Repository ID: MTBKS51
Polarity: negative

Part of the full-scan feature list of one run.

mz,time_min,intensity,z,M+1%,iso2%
684.513,14.90,1.5e1,-,-,-
162.841,14.91,2.2e1,-,-,-
572.450,14.91,1.4e1,-,-,-
293.178,14.92,3.0e1,-,-,-
114.938,14.92,2.1e1,-,-,-
481.335,14.92,2.0e1,-,-,-
210.823,14.92,1.8e1,-,-,-
669.488,14.92,2.6e1,-,-,-
902.672,14.92,2.0e1,-,-,-
889.690,14.92,1.4e1,-,-,-
888.698,14.93,2.1e1,-,-,-
697.479,14.94,2.2e1,-,-,-
118.928,14.94,1.5e1,-,-,-
164.838,14.94,1.5e1,-,-,-
249.146,14.94,1.2e1,-,-,-
199.848,14.96,3.7e1,-,-,-
210.817,14.96,1.8e1,-,-,-
178.867,14.96,1.7e1,-,-,-
182.861,14.96,1.4e1,-,-,-
887.697,14.97,3.8e1,-,-,-
684.502,14.97,1.9e1,-,-,-
161.864,14.97,1.4e1,-,-,-
451.331,14.99,2.9e1,-,-,-
325.184,15.00,2.5e1,-,-,-
467.318,15.00,1.8e1,-,-,-
174.829,15.01,4.4e1,-,-,-
117.927,15.01,4.2e1,-,-,-
293.181,15.01,3.9e1,-,-,-
136.892,15.01,3.7e1,-,-,-
114.930,15.01,2.2e1,-,-,-
102.932,15.01,1.4e1,-,-,-
406.274,15.02,2.5e1,-,-,-
101.929,15.02,2.4e1,-,-,-
925.229,15.02,1.1e1,-,-,-
725.512,15.02,1.0e1,-,-,-
306.750,15.03,1.7e1,-,-,-
144.926,15.03,1.7e1,-,-,-
713.182,15.03,1.6e1,-,-,-
176.828,15.03,1.2e1,-,-,-
485.289,15.03,5.2e1,-,-,-
901.667,15.03,4.6e1,-,-,-
125.927,15.03,2.3e1,-,-,-
308.745,15.03,1.9e1,-,-,-
698.486,15.03,1.6e1,-,-,-
153.870,15.03,1.1e1,-,-,-
270.864,15.03,8.1e0,-,-,-
163.861,15.04,1.2e1,-,-,-
312.739,15.04,9.1e0,-,-,-
210.822,15.05,1.7e1,-,-,-
164.836,15.05,1.3e1,-,-,-
702.506,15.05,8.1e0,-,-,-
160.844,15.06,2.5e1,-,-,-
195.810,15.06,2.5e1,-,-,-
112.986,15.06,1.8e1,-,-,-
144.914,15.06,1.4e1,-,-,-
888.718,15.07,2.6e1,-,-,-
457.314,15.07,1.5e1,-,-,-
572.427,15.08,2.1e1,-,-,-
713.483,15.08,1.6e1,-,-,-
200.856,15.10,3.4e1,-,-,-
543.434,15.10,1.0e1,-,-,-
349.244,15.10,9.1e0,-,-,-
685.502,15.11,2.1e1,-,-,-
164.838,15.11,1.7e1,-,-,-
118.898,15.11,1.5e1,-,-,-
915.688,15.12,2.0e1,-,-,-
101.932,15.13,2.2e1,-,-,-
482.338,15.13,1.2e1,-,-,-
1077.816,15.14,9.5e0,-,-,-
467.319,15.14,2.3e1,-,-,-
118.927,15.14,2.3e1,-,-,-
199.851,15.15,5.3e1,-,-,-
162.843,15.15,3.0e1,-,-,-
325.183,15.15,2.9e1,-,-,-
321.222,15.16,1.9e1,-,-,-
180.860,15.16,1.4e1,-,-,-
159.871,15.16,1.4e1,-,-,-
125.876,15.16,1.1e1,-,-,-
120.904,15.16,8.1e0,-,-,-
485.293,15.17,4.7e1,-,-,-
683.502,15.17,4.2e1,-,-,-
112.984,15.17,3.0e1,-,-,-
264.165,15.17,1.2e1,-,-,-
523.346,15.17,1.1e1,-,-,-
396.258,15.18,3.3e1,-,-,-
889.662,15.18,1.7e1,-,-,-
573.432,15.18,1.5e1,-,-,-
902.685,15.20,5.1e1,1,76,-
293.179,15.20,3.6e1,-,-,-
208.825,15.20,3.1e1,-,-,-
888.681,15.20,4.6e1,-,-,-
174.826,15.22,3.8e1,-,-,-
234.822,15.23,1.7e1,-,-,-
183.860,15.23,1.2e1,-,-,-
572.436,15.24,2.9e1,-,-,-
174.868,15.24,1.3e1,-,-,-
641.418,15.25,2.4e1,-,-,-
627.427,15.25,1.1e1,-,-,-
123.904,15.25,8.9e0,-,-,-
492.113,15.25,3.3e1,-,-,-
